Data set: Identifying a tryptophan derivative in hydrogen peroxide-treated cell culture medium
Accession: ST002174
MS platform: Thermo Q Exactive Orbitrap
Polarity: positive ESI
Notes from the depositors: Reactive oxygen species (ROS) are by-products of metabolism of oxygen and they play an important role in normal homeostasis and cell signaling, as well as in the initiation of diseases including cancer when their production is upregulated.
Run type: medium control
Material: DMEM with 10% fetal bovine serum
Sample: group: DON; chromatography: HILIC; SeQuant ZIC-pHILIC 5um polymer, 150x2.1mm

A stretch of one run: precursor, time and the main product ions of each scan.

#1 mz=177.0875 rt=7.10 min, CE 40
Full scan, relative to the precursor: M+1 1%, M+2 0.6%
MINOR, 5-20%:
66.9438, 59.7308
DOMINANT, >50%:
132.0949, 102.0713

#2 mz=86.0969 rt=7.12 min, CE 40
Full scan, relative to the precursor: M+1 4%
DOMINANT, >50%:
86.0970, 71.6044, 62.6592

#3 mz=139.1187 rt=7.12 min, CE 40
MINOR, 5-20%:
96.6328
MAJOR, 20-50%:
81.0454
DOMINANT, >50%:
92.1106

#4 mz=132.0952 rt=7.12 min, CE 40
TRACE, <5%:
114.0718
MINOR, 5-20%:
132.0945, 102.0716
DOMINANT, >50%:
86.0970

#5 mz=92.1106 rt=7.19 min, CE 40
MAJOR, 20-50%:
58.5686, 57.7525, 56.0131, 51.2931
DOMINANT, >50%:
92.1107

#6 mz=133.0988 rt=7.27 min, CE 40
MAJOR, 20-50%:
86.0970
DOMINANT, >50%:
87.1002, 87.0939

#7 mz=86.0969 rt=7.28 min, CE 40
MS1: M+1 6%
DOMINANT, >50%:
82.9442, 81.6848, 78.4117

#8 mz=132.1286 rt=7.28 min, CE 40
DOMINANT, >50%:
86.0969

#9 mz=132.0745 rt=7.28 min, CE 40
TRACE, <5%:
81.0983
DOMINANT, >50%:
86.0969

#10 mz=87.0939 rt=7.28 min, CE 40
DOMINANT, >50%:
52.1860, 51.2898

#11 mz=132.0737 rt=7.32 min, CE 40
DOMINANT, >50%:
86.0969

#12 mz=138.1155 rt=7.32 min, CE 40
MINOR, 5-20%:
97.6979, 91.1136, 53.8814, 50.6437
DOMINANT, >50%:
91.1074
